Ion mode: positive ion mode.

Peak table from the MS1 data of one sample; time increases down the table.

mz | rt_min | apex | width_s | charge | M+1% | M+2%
111.522 | 8.90 | 1.4e1 | 7 | - | - | -
141.960 | 8.93 | 4.5e1 | 12 | - | - | -
275.192 | 8.93 | 3.8e1 | 5 | - | - | -
139.993 | 8.93 | 1.9e1 | 3 | - | - | -
186.955 | 8.96 | 4.8e1 | 7 | - | - | -
130.011 | 8.96 | 1.9e1 | 6 | - | - | -
115.969 | 8.98 | 2.4e1 | 14 | - | - | -
128.952 | 8.99 | 3.9e1 | 4 | - | - | -
139.990 | 9.01 | 1.8e1 | 10 | - | - | -
115.963 | 9.03 | 2.2e1 | 7 | - | - | -
154.986 | 9.04 | 1.6e1 | 4 | - | - | -
184.985 | 9.06 | 1.3e1 | 3 | - | - | -
147.063 | 9.06 | 1.2e1 | 6 | - | - | -
121.067 | 9.06 | 7.6e1 | 11 | - | - | -
795.264 | 9.06 | 7.0e1 | 6 | - | - | -
267.111 | 9.07 | 6.7e1 | 9 | - | - | -
466.193 | 9.07 | 5.6e1 | 4 | - | - | -
425.106 | 9.07 | 4.6e1 | 10 | 1 | 34 | -
281.086 | 9.07 | 3.1e1 | 3 | - | - | -
369.139 | 9.07 | 2.9e1 | 4 | - | - | -
791.323 | 9.07 | 2.4e1 | 8 | - | - | -
419.195 | 9.08 | 5.3e1 | 6 | - | - | -
486.057 | 9.08 | 3.1e1 | 8 | - | - | -
186.950 | 9.08 | 3.0e1 | 6 | - | - | -
796.267 | 9.09 | 3.5e1 | 5 | 1 | 43 | -
128.956 | 9.10 | 4.6e1 | 14 | - | - | -
106.076 | 9.10 | 1.7e1 | 8 | - | - | -
102.019 | 9.11 | 1.3e1 | 8 | - | - | -
288.276 | 9.12 | 5.9e1 | 7 | - | - | -
112.521 | 9.12 | 1.3e1 | 5 | - | - | -
141.960 | 9.12 | 3.9e1 | 3 | - | - | -
111.987 | 9.12 | 1.8e1 | 10 | - | - | -
366.024 | 9.12 | 1.2e1 | 5 | - | - | -
159.968 | 9.13 | 1.6e1 | 3 | - | - | -
112.963 | 9.15 | 1.2e1 | 5 | - | - | -
466.193 | 9.17 | 3.6e1 | 5 | - | - | -
154.985 | 9.17 | 2.0e1 | 4 | - | - | -
171.995 | 9.17 | 1.4e1 | 7 | - | - | -
113.965 | 9.17 | 4.8e1 | 5 | - | - | -
186.958 | 9.20 | 4.4e1 | 10 | - | - | -
277.169 | 9.20 | 2.1e1 | 5 | - | - | -
143.963 | 9.21 | 1.1e1 | 4 | - | - | -
169.977 | 9.22 | 2.1e1 | 9 | - | - | -
115.966 | 9.23 | 2.5e1 | 9 | - | - | -
145.945 | 9.23 | 1.2e1 | 6 | - | - | -
154.991 | 9.24 | 1.8e1 | 12 | - | - | -
130.010 | 9.25 | 2.4e1 | 13 | - | - | -
158.000 | 9.26 | 3.0e1 | 7 | - | - | -
102.020 | 9.26 | 1.4e1 | 3 | - | - | -
388.155 | 9.28 | 1.2e1 | 5 | - | - | -
110.021 | 9.30 | 3.2e1 | 61 | - | - | -
432.200 | 9.30 | 1.7e1 | 6 | - | - | -
277.171 | 9.31 | 1.7e1 | 3 | - | - | -
130.971 | 9.34 | 4.6e1 | 4 | - | - | -
275.184 | 9.34 | 1.4e1 | 6 | - | - | -
184.976 | 9.34 | 1.3e1 | 4 | - | - | -
113.968 | 9.35 | 5.8e1 | 111 | - | - | -
128.954 | 9.35 | 4.8e1 | 15 | - | - | -
115.972 | 9.36 | 1.7e1 | 5 | - | - | -
158.003 | 9.37 | 3.3e1 | 11 | - | - | -
288.274 | 9.37 | 2.2e1 | 4 | - | - | -
241.880 | 9.39 | 1.6e1 | 5 | - | - | -
111.526 | 9.39 | 1.4e1 | 10 | - | - | -
145.934 | 9.39 | 1.2e1 | 6 | - | - | -
139.988 | 9.39 | 1.7e1 | 12 | - | - | -
141.960 | 9.43 | 5.1e1 | 16 | - | - | -
316.264 | 9.43 | 1.5e1 | 4 | - | - | -
169.969 | 9.43 | 1.1e1 | 5 | - | - | -
111.522 | 9.45 | 1.7e1 | 7 | - | - | -
154.995 | 9.45 | 1.6e1 | 4 | - | - | -
111.983 | 9.49 | 1.9e1 | 13 | - | - | -
304.279 | 9.50 | 1.6e1 | 4 | - | - | -
112.517 | 9.53 | 1.4e1 | 4 | - | - | -
130.010 | 9.54 | 1.9e1 | 5 | - | - | -
139.989 | 9.54 | 1.9e1 | 7 | - | - | -
141.962 | 9.56 | 5.6e1 | 7 | - | - | -
128.954 | 9.58 | 4.8e1 | 51 | - | - | -
158.005 | 9.58 | 3.1e1 | 9 | - | - | -
143.961 | 9.61 | 1.5e1 | 3 | - | - | -
111.524 | 9.61 | 1.3e1 | 5 | - | - | -
169.977 | 9.61 | 1.6e1 | 9 | - | - | -
141.957 | 9.62 | 3.7e1 | 3 | - | - | -
130.012 | 9.62 | 2.1e1 | 7 | - | - | -
112.963 | 9.63 | 1.3e1 | 6 | - | - | -
141.961 | 9.66 | 4.2e1 | 7 | - | - | -
128.951 | 9.69 | 3.8e1 | 4 | - | - | -
158.003 | 9.69 | 3.4e1 | 7 | - | - | -
115.971 | 9.70 | 2.2e1 | 8 | - | - | -
100.513 | 9.71 | 2.1e1 | 6 | - | - | -
111.524 | 9.75 | 1.7e1 | 14 | - | - | -
143.962 | 9.79 | 1.3e1 | 4 | - | - | -
158.002 | 9.80 | 3.4e1 | 5 | - | - | -
154.987 | 9.80 | 2.2e1 | 4 | - | - | -
159.966 | 9.80 | 1.4e1 | 5 | - | - | -
169.974 | 9.81 | 1.2e1 | 11 | - | - | -
183.077 | 9.84 | 5.9e1 | 5 | - | - | -
112.522 | 9.89 | 1.2e1 | 5 | - | - | -
143.959 | 9.89 | 1.7e1 | 5 | - | - | -
115.969 | 9.90 | 2.2e1 | 15 | - | - | -
141.965 | 9.91 | 4.0e1 | 6 | - | - | -
141.961 | 9.92 | 4.6e1 | 11 | - | - | -
186.950 | 9.93 | 3.1e1 | 7 | - | - | -
140.993 | 9.93 | 1.3e1 | 2 | - | - | -
130.009 | 9.94 | 1.4e1 | 9 | - | - | -
183.075 | 9.94 | 3.6e1 | 2 | - | - | -
158.002 | 9.94 | 3.5e1 | 26 | - | - | -
387.175 | 9.94 | 2.0e1 | 5 | - | - | -
111.987 | 9.94 | 1.6e1 | 10 | - | - | -
186.956 | 9.95 | 3.7e1 | 11 | - | - | -
139.991 | 9.96 | 2.6e1 | 31 | - | - | -
100.512 | 10.00 | 2.6e1 | 15 | - | - | -
130.013 | 10.02 | 1.6e1 | 10 | - | - | -
415.187 | 10.03 | 7.6e1 | 7 | - | - | -
446.225 | 10.03 | 4.2e1 | 9 | - | - | -
165.984 | 10.03 | 1.2e1 | 3 | - | - | -
143.036 | 10.05 | 1.1e1 | 3 | - | - | -
110.019 | 10.06 | 2.5e1 | 6 | - | - | -
141.964 | 10.09 | 4.1e1 | 4 | - | - | -
169.973 | 10.09 | 1.5e1 | 4 | - | - | -
338.220 | 10.12 | 2.8e1 | 6 | - | - | -
191.180 | 10.12 | 2.4e1 | 4 | - | - | -
293.201 | 10.12 | 1.6e1 | 3 | - | - | -
460.243 | 10.13 | 3.6e1 | 3 | - | - | -
360.292 | 10.16 | 7.4e1 | 7 | - | - | -
186.954 | 10.17 | 3.3e1 | 10 | - | - | -
111.988 | 10.17 | 1.3e1 | 4 | - | - | -
141.960 | 10.18 | 3.9e1 | 4 | - | - | -
111.983 | 10.18 | 1.6e1 | 16 | - | - | -
100.515 | 10.19 | 2.1e1 | 4 | - | - | -
115.969 | 10.20 | 1.9e1 | 8 | - | - | -
1032.445 | 10.20 | 1.9e1 | 5 | - | - | -
347.279 | 10.21 | 2.1e1 | 12 | - | - | -
382.243 | 10.21 | 1.2e1 | 7 | - | - | -
143.962 | 10.23 | 1.5e1 | 5 | - | - | -
182.974 | 10.24 | 1.4e1 | 3 | - | - | -
113.020 | 10.24 | 1.3e1 | 14 | - | - | -
1033.426 | 10.25 | 1.3e1 | 4 | - | - | -
515.285 | 10.26 | 4.9e1 | 4 | - | - | -
368.125 | 10.26 | 4.9e1 | 11 | 2 | 54 | -
135.120 | 10.26 | 4.0e1 | 16 | - | - | -
1375.605 | 10.26 | 1.7e1 | 4 | - | - | -
677.324 | 10.27 | 6.8e1 | 5 | 1 | 43 | -
705.264 | 10.27 | 6.6e1 | 6 | 1 | 71 | 33
704.273 | 10.27 | 5.4e1 | 6 | 2 | 60 | -
705.778 | 10.27 | 4.4e1 | 7 | - | - | -
706.289 | 10.27 | 3.6e1 | 7 | - | - | -
336.239 | 10.27 | 3.2e1 | 4 | - | - | -
1376.581 | 10.27 | 2.0e1 | 4 | - | - | -
297.227 | 10.27 | 2.4e1 | 7 | - | - | -
673.241 | 10.27 | 1.3e1 | 9 | - | - | -
285.111 | 10.27 | 1.3e1 | 8 | - | - | -
141.962 | 10.28 | 3.6e1 | 7 | - | - | -
571.197 | 10.28 | 2.7e1 | 5 | - | - | -
130.966 | 10.28 | 2.4e1 | 3 | - | - | -
184.981 | 10.28 | 1.9e1 | 7 | - | - | -
169.976 | 10.28 | 1.5e1 | 5 | - | - | -
673.260 | 10.28 | 1.2e1 | 9 | - | - | -
102.017 | 10.28 | 1.1e1 | 5 | - | - | -
406.160 | 10.29 | 1.4e1 | 6 | - | - | -
615.247 | 10.30 | 2.3e1 | 5 | - | - | -
113.016 | 10.30 | 1.4e1 | 11 | - | - | -
286.105 | 10.31 | 1.4e1 | 5 | - | - | -
390.298 | 10.32 | 6.8e1 | 6 | - | - | -
677.313 | 10.32 | 5.1e1 | 2 | - | - | -
702.290 | 10.32 | 2.5e1 | 7 | - | - | -
390.294 | 10.32 | 7.5e1 | 8 | - | - | -
139.986 | 10.32 | 2.2e1 | 12 | - | - | -
515.286 | 10.33 | 3.9e1 | 4 | - | - | -
705.768 | 10.35 | 3.5e1 | 5 | - | - | -
243.204 | 10.35 | 2.7e1 | 6 | - | - | -
115.970 | 10.35 | 2.0e1 | 7 | - | - | -
397.205 | 10.35 | 1.2e1 | 4 | - | - | -
660.309 | 10.36 | 5.9e1 | 6 | - | - | -
571.199 | 10.36 | 2.3e1 | 4 | - | - | -
309.183 | 10.36 | 1.9e1 | 4 | - | - | -
498.270 | 10.37 | 5.2e1 | 6 | - | - | -
355.251 | 10.37 | 2.9e1 | 4 | - | - | -
241.884 | 10.37 | 1.5e1 | 5 | - | - | -
367.620 | 10.38 | 2.7e1 | 4 | - | - | -
141.967 | 10.38 | 4.1e1 | 5 | - | - | -
701.298 | 10.39 | 6.9e1 | 4 | - | - | -
573.177 | 10.39 | 1.6e1 | 5 | - | - | -
130.965 | 10.41 | 3.7e1 | 7 | 1 | 11 | -
474.212 | 10.41 | 1.3e1 | 6 | - | - | -
617.193 | 10.42 | 2.8e1 | 6 | - | - | -
110.024 | 10.43 | 2.6e1 | 4 | - | - | -
336.246 | 10.43 | 2.6e1 | 4 | - | - | -
492.229 | 10.43 | 7.2e1 | 2 | - | - | -
111.524 | 10.43 | 2.1e1 | 4 | - | - | -
286.612 | 10.44 | 1.5e1 | 6 | - | - | -
521.249 | 10.45 | 6.2e1 | 5 | - | - | -
1032.395 | 10.45 | 1.2e1 | 4 | - | - | -
492.238 | 10.46 | 6.5e1 | 2 | 1 | 30 | -
128.953 | 10.48 | 3.1e1 | 23 | - | - | -
139.988 | 10.48 | 2.3e1 | 5 | - | - | -
115.965 | 10.49 | 1.7e1 | 6 | - | - | -
112.521 | 10.49 | 1.2e1 | 4 | - | - | -
143.956 | 10.49 | 1.2e1 | 3 | - | - | -
143.964 | 10.50 | 1.9e1 | 6 | - | - | -
521.237 | 10.52 | 5.4e1 | 3 | - | - | -
573.191 | 10.52 | 1.2e1 | 6 | - | - | -
705.269 | 10.53 | 4.6e1 | 5 | 1 | 49 | -
659.312 | 10.53 | 4.3e1 | 8 | - | - | -
367.620 | 10.53 | 2.2e1 | 4 | - | - | -
593.183 | 10.53 | 1.3e1 | 4 | - | - | -
154.987 | 10.53 | 1.3e1 | 4 | - | - | -
367.125 | 10.54 | 5.1e1 | 12 | - | - | -
492.245 | 10.54 | 4.8e1 | 3 | - | - | -
633.232 | 10.54 | 1.9e1 | 3 | - | - | -
497.277 | 10.54 | 4.6e1 | 3 | - | - | -
516.279 | 10.54 | 2.0e1 | 5 | - | - | -
143.957 | 10.54 | 1.7e1 | 4 | - | - | -
540.269 | 10.55 | 2.7e1 | 2 | - | - | -
111.524 | 10.55 | 2.6e1 | 4 | - | - | -
704.786 | 10.55 | 1.9e1 | 4 | - | - | -
571.180 | 10.55 | 1.4e1 | 3 | - | - | -
111.982 | 10.55 | 1.2e1 | 9 | - | - | -
368.114 | 10.56 | 2.5e1 | 6 | - | - | -
617.208 | 10.57 | 3.2e1 | 5 | 1 | 45 | -
139.991 | 10.57 | 2.4e1 | 4 | - | - | -
366.127 | 10.57 | 2.1e1 | 7 | - | - | -
186.958 | 10.58 | 3.0e1 | 4 | - | - | -
460.239 | 10.58 | 1.4e1 | 4 | - | - | -
732.217 | 10.59 | 2.8e1 | 7 | - | - | -
139.994 | 10.60 | 2.3e1 | 4 | - | - | -
112.519 | 10.61 | 1.2e1 | 18 | - | - | -
497.272 | 10.62 | 3.9e1 | 3 | - | - | -
141.961 | 10.62 | 3.4e1 | 16 | - | - | -
732.227 | 10.64 | 1.9e1 | 4 | - | - | -
113.018 | 10.64 | 1.4e1 | 20 | - | - | -
112.019 | 10.65 | 6.8e1 | 95 | - | - | -
731.234 | 10.65 | 5.9e1 | 4 | - | - | -
243.207 | 10.65 | 1.6e1 | 4 | - | - | -
705.764 | 10.65 | 1.5e1 | 7 | - | - | -
478.237 | 10.65 | 1.4e1 | 4 | - | - | -
577.223 | 10.65 | 2.6e1 | 7 | - | - | -
102.020 | 10.65 | 1.6e1 | 4 | - | - | -
309.194 | 10.65 | 1.3e1 | 4 | - | - | -
130.971 | 10.66 | 3.4e1 | 5 | - | - | -
452.212 | 10.67 | 3.4e1 | 9 | - | - | -
158.002 | 10.67 | 2.8e1 | 50 | - | - | -
696.334 | 10.67 | 1.4e1 | 3 | - | - | -
540.269 | 10.68 | 2.6e1 | 7 | - | - | -
130.010 | 10.68 | 1.8e1 | 6 | - | - | -
140.996 | 10.72 | 1.3e1 | 3 | - | - | -
111.521 | 10.74 | 2.8e1 | 6 | - | - | -
112.960 | 10.76 | 1.3e1 | 7 | - | - | -
141.960 | 10.78 | 5.2e1 | 6 | - | - | -
130.968 | 10.78 | 3.3e1 | 13 | - | - | -
143.959 | 10.78 | 1.6e1 | 4 | - | - | -
100.513 | 10.80 | 2.7e1 | 16 | - | - | -
111.988 | 10.81 | 1.7e1 | 12 | - | - | -
241.873 | 10.82 | 1.4e1 | 4 | - | - | -
186.956 | 10.83 | 3.3e1 | 3 | - | - | -
110.021 | 10.83 | 3.3e1 | 40 | - | - | -
184.985 | 10.84 | 2.0e1 | 7 | - | - | -
1046.442 | 10.84 | 1.5e1 | 4 | - | - | -
1016.423 | 10.84 | 1.3e1 | 4 | - | - | -
100.511 | 10.87 | 2.6e1 | 6 | - | - | -
110.024 | 10.87 | 2.2e1 | 7 | - | - | -
140.993 | 10.87 | 1.6e1 | 3 | - | - | -
158.005 | 10.87 | 2.7e1 | 3 | - | - | -
520.232 | 10.88 | 3.9e1 | 5 | - | - | -
279.202 | 10.90 | 2.5e1 | 3 | - | - | -
184.977 | 10.90 | 2.2e1 | 11 | - | - | -
128.956 | 10.91 | 3.1e1 | 6 | - | - | -
141.955 | 10.91 | 2.9e1 | 3 | - | - | -
333.121 | 10.93 | 2.9e1 | 7 | - | - | -
577.240 | 10.93 | 3.5e1 | 3 | - | - | -
100.515 | 10.93 | 2.7e1 | 7 | - | - | -
128.951 | 10.94 | 2.6e1 | 3 | - | - | -
139.991 | 10.95 | 2.8e1 | 12 | - | - | -
351.132 | 10.96 | 2.4e1 | 3 | - | - | -
141.960 | 10.97 | 3.4e1 | 4 | - | - | -
100.512 | 10.98 | 2.5e1 | 11 | - | - | -
111.522 | 10.98 | 2.5e1 | 13 | - | - | -
111.983 | 10.98 | 1.5e1 | 3 | - | - | -
331.117 | 10.99 | 3.0e1 | 4 | - | - | -
143.963 | 10.99 | 1.8e1 | 6 | - | - | -
494.288 | 10.99 | 1.8e1 | 6 | - | - | -
140.994 | 10.99 | 1.5e1 | 7 | - | - | -
154.993 | 10.99 | 1.3e1 | 5 | - | - | -
113.017 | 10.99 | 1.3e1 | 13 | - | - | -
279.215 | 11.03 | 1.9e1 | 4 | - | - | -
333.114 | 11.03 | 1.7e1 | 4 | - | - | -
696.362 | 11.03 | 1.2e1 | 9 | - | - | -
139.988 | 11.04 | 3.0e1 | 18 | - | - | -
184.987 | 11.04 | 1.7e1 | 5 | - | - | -
507.220 | 11.04 | 1.5e1 | 7 | - | - | -
1010.416 | 11.05 | 3.9e1 | 2 | - | - | -
467.087 | 11.05 | 2.4e1 | 6 | - | - | -
461.160 | 11.06 | 1.8e1 | 4 | - | - | -
469.083 | 11.07 | 2.4e1 | 5 | - | - | -
117.962 | 11.07 | 1.2e1 | 4 | - | - | -
561.135 | 11.08 | 4.5e1 | 6 | - | - | -
558.128 | 11.09 | 6.0e1 | 13 | - | - | -
143.958 | 11.09 | 1.7e1 | 5 | - | - | -
100.015 | 11.09 | 1.1e1 | 5 | - | - | -
559.129 | 11.09 | 4.6e1 | 3 | - | - | -
130.972 | 11.09 | 2.3e1 | 4 | - | - | -
1031.401 | 11.09 | 2.2e1 | 5 | - | - | -
128.951 | 11.09 | 2.2e1 | 4 | - | - | -
560.141 | 11.12 | 2.1e1 | 8 | - | - | -
1009.406 | 11.13 | 6.9e1 | 12 | 1 | 51 | -
115.970 | 11.14 | 1.9e1 | 5 | - | - | -
302.967 | 11.14 | 1.6e1 | 5 | - | - | -
291.180 | 11.15 | 1.6e1 | 5 | - | - | -
563.123 | 11.16 | 2.1e1 | 11 | - | - | -
291.188 | 11.16 | 1.7e1 | 5 | - | - | -
533.169 | 11.16 | 1.4e1 | 5 | - | - | -
983.445 | 11.17 | 5.1e1 | 6 | - | - | -
141.959 | 11.17 | 3.2e1 | 5 | - | - | -
338.255 | 11.17 | 2.7e1 | 7 | - | - | -
469.091 | 11.17 | 2.2e1 | 3 | - | - | -
494.292 | 11.18 | 2.1e1 | 3 | - | - | -
143.961 | 11.18 | 1.8e1 | 4 | - | - | -
559.127 | 11.19 | 4.5e1 | 3 | - | - | -
528.206 | 11.19 | 3.9e1 | 5 | - | - | -
335.232 | 11.19 | 3.4e1 | 10 | - | - | -
506.222 | 11.20 | 5.6e1 | 6 | - | - | -
470.204 | 11.20 | 2.6e1 | 4 | - | - | -
1024.491 | 11.21 | 6.4e1 | 3 | 1 | 39 | -
412.181 | 11.21 | 5.5e1 | 6 | - | - | -
240.092 | 11.21 | 2.9e1 | 5 | - | - | -
1139.370 | 11.21 | 1.7e1 | 4 | - | - | -
1078.451 | 11.21 | 1.4e1 | 5 | - | - | -
1077.412 | 11.21 | 1.3e1 | 4 | 1 | 100 | -
143.956 | 11.21 | 1.2e1 | 4 | - | - | -
288.613 | 11.22 | 2.7e1 | 5 | - | - | -
619.202 | 11.22 | 2.7e1 | 8 | - | - | -
100.515 | 11.22 | 1.8e1 | 3 | - | - | -
115.969 | 11.22 | 1.7e1 | 5 | - | - | -
534.188 | 11.22 | 1.5e1 | 6 | - | - | -
502.292 | 11.23 | 2.1e1 | 3 | - | - | -
632.144 | 11.24 | 4.7e1 | 12 | - | - | -
602.217 | 11.24 | 2.5e1 | 4 | - | - | -
561.227 | 11.25 | 6.8e1 | 2 | - | - | -
113.967 | 11.25 | 3.4e1 | 4 | - | - | -
623.199 | 11.25 | 1.5e1 | 11 | - | - | -
603.202 | 11.26 | 3.0e1 | 6 | - | - | -
157.997 | 11.26 | 2.7e1 | 8 | - | - | -
582.231 | 11.26 | 1.5e1 | 7 | - | - | -
141.984 | 11.26 | 1.4e1 | 6 | - | - | -
278.609 | 11.26 | 1.3e1 | 3 | - | - | -
637.152 | 11.26 | 3.8e1 | 6 | - | - | -
141.959 | 11.26 | 2.9e1 | 7 | - | - | -
128.954 | 11.26 | 2.3e1 | 3 | - | - | -
639.150 | 11.27 | 1.6e1 | 4 | - | - | -
500.240 | 11.28 | 3.5e1 | 4 | - | - | -
288.617 | 11.28 | 2.1e1 | 6 | - | - | -
560.331 | 11.29 | 4.2e1 | 4 | - | - | -
1056.504 | 11.29 | 3.2e1 | 5 | - | - | -
539.258 | 11.29 | 2.9e1 | 4 | - | - | -
1057.524 | 11.29 | 2.5e1 | 4 | - | - | -
511.238 | 11.29 | 2.3e1 | 4 | - | - | -
515.279 | 11.29 | 1.5e1 | 5 | - | - | -
287.619 | 11.30 | 2.2e1 | 4 | - | - | -
115.966 | 11.30 | 1.7e1 | 4 | - | - | -
620.222 | 11.30 | 1.6e1 | 5 | - | - | -
113.018 | 11.30 | 1.2e1 | 8 | - | - | -
261.212 | 11.31 | 5.7e1 | 9 | - | - | -
309.181 | 11.31 | 1.2e1 | 4 | - | - | -
538.269 | 11.31 | 6.1e1 | 8 | - | - | -
568.188 | 11.31 | 3.1e1 | 7 | - | - | -
158.003 | 11.31 | 2.4e1 | 9 | - | - | -
561.237 | 11.32 | 6.8e1 | 4 | - | - | -
601.219 | 11.32 | 6.3e1 | 6 | - | - | -
533.305 | 11.32 | 2.1e1 | 4 | - | - | -
523.991 | 11.32 | 1.2e1 | 4 | - | - | -
637.145 | 11.33 | 3.6e1 | 6 | - | - | -
622.204 | 11.33 | 2.0e1 | 4 | - | - | -
128.955 | 11.33 | 1.9e1 | 4 | - | - | -
243.883 | 11.34 | 1.1e1 | 4 | - | - | -
596.262 | 11.35 | 4.0e1 | 9 | - | - | -
184.987 | 11.35 | 2.0e1 | 4 | - | - | -
553.232 | 11.35 | 1.3e1 | 7 | - | - | -
581.236 | 11.36 | 4.7e1 | 5 | - | - | -
143.962 | 11.36 | 2.3e1 | 9 | - | - | -
562.207 | 11.36 | 1.9e1 | 5 | - | - | -
141.001 | 11.36 | 1.6e1 | 9 | - | - | -
112.519 | 11.36 | 1.4e1 | 17 | - | - | -
636.158 | 11.36 | 2.7e1 | 6 | - | - | -
634.151 | 11.37 | 2.1e1 | 3 | - | - | -
497.277 | 11.38 | 7.0e1 | 3 | - | - | -
110.019 | 11.38 | 2.4e1 | 3 | - | - | -
1026.437 | 11.38 | 2.2e1 | 5 | - | - | -
111.987 | 11.38 | 1.7e1 | 4 | - | - | -
113.970 | 11.39 | 4.0e1 | 6 | - | - | -
184.982 | 11.39 | 2.0e1 | 8 | - | - | -
275.192 | 11.41 | 3.1e1 | 5 | - | - | -
500.253 | 11.41 | 2.6e1 | 4 | - | - | -
701.312 | 11.41 | 2.2e1 | 8 | - | - | -
497.269 | 11.42 | 6.7e1 | 3 | - | - | -
337.259 | 11.42 | 6.3e1 | 8 | - | - | -
560.333 | 11.42 | 5.4e1 | 5 | - | - | -
546.318 | 11.42 | 4.3e1 | 7 | - | - | -
482.285 | 11.42 | 3.9e1 | 8 | - | - | -
984.454 | 11.42 | 3.7e1 | 5 | - | - | -
460.247 | 11.42 | 3.5e1 | 7 | - | - | -
115.970 | 11.42 | 1.8e1 | 6 | - | - | -
